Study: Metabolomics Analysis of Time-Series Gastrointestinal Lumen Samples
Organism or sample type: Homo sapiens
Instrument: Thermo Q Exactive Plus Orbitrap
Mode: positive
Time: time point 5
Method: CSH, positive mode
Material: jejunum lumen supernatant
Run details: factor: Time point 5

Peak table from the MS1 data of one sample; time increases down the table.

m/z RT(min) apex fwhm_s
1063.8699 11.02 1.1e5 5
158.0644 11.02 1.1e5 8
121.0289 11.02 9.8e4 9
214.1165 11.03 1.6e5 7
196.1807 11.04 1.8e5 6
198.1968 11.04 1.4e5 8
600.8478 11.04 1.1e5 5
125.1078 11.04 5.9e5 26
214.1450 11.04 5.8e5 5
556.8622 11.04 2.5e5 48
198.1350 11.04 1.1e5 4
334.2366 11.05 1.8e5 9
172.2066 11.06 2.9e5 264
214.0312 11.07 6.7e5 4
598.8503 11.07 3.3e5 125
804.5498 11.07 2.1e5 6
214.0661 11.07 1.9e5 5
141.1392 11.07 1.2e5 3
462.8751 11.07 1.2e5 5
218.1522 11.07 1.2e5 3
198.2372 11.07 1.1e5 9
214.1199 11.08 1.0e5 5
130.1617 11.09 2.3e5 6
142.1596 11.09 1.3e5 3
170.0276 11.11 9.8e4 4
196.2210 11.11 1.1e5 6
868.8302 11.12 3.8e5 4
1265.0688 11.12 3.4e5 5
925.8995 11.12 3.4e5 4
873.7855 11.12 2.9e5 6
196.1808 11.12 1.6e5 6
942.7790 11.12 1.5e5 1
938.9085 11.12 1.1e5 1
911.8741 11.12 1.1e5 3
910.8632 11.12 1.1e5 3
896.8502 11.13 3.0e5 4
302.1417 11.14 1.3e5 12
252.2330 11.14 9.9e4 16
142.0043 11.15 4.0e5 17
228.1971 11.15 9.8e4 8
140.9978 11.16 1.1e5 6
196.1808 11.17 1.7e5 8
180.1026 11.17 1.7e5 2
158.0353 11.17 1.4e5 12
258.1507 11.18 2.2e5 17
218.1523 11.18 1.2e5 5
214.1199 11.18 1.2e5 6
214.1095 11.19 2.9e5 6
263.2380 11.19 1.0e5 5
214.1447 11.20 5.3e5 5
214.0747 11.21 5.7e5 44
692.8372 11.21 2.3e5 37
158.0352 11.21 1.4e5 8
624.8503 11.21 1.2e5 4
838.8415 11.21 1.0e5 7
334.2366 11.22 1.9e5 7
321.2607 11.22 1.2e5 4
524.8451 11.22 1.0e5 6
238.0685 11.22 1.0e5 15
121.0288 11.22 9.8e4 5
214.0367 11.24 4.2e5 2
211.1943 11.24 2.9e5 50
130.1621 11.24 2.3e5 2
214.0693 11.24 2.1e5 7
214.1129 11.24 2.0e5 8
153.1391 11.25 3.7e5 157
252.0467 11.25 2.4e5 9
304.2622 11.25 1.8e5 14
546.8331 11.25 1.6e5 6
852.8038 11.25 1.3e5 3
802.8137 11.25 1.1e5 4
858.7641 11.25 1.1e5 4
220.9352 11.26 1.5e5 6
412.8549 11.26 1.1e5 3
776.8138 11.26 1.0e5 4
138.1282 11.27 2.1e5 6
857.7594 11.27 1.7e5 3
159.0272 11.27 1.5e5 26
214.0554 11.27 1.3e5 4
157.9909 11.27 1.1e5 5
214.0713 11.28 3.1e5 11
804.5491 11.28 1.8e5 13
352.2472 11.28 1.6e5 8
128.9540 11.28 1.4e5 3
264.9297 11.28 1.0e5 4
125.1078 11.29 6.0e5 15
213.2281 11.30 1.7e5 4
227.2072 11.30 1.5e5 12
140.9976 11.30 1.2e5 8
124.0874 11.30 1.1e5 2
228.2334 11.30 9.9e4 16
214.0305 11.31 6.4e5 4
214.0644 11.31 2.0e5 6
480.8423 11.31 1.5e5 2
197.1682 11.31 1.3e5 27
140.1268 11.31 1.1e5 3
378.2994 11.32 1.4e5 7
379.9178 11.32 1.3e5 7
254.2489 11.33 1.0e5 7
198.1775 11.33 3.0e5 44
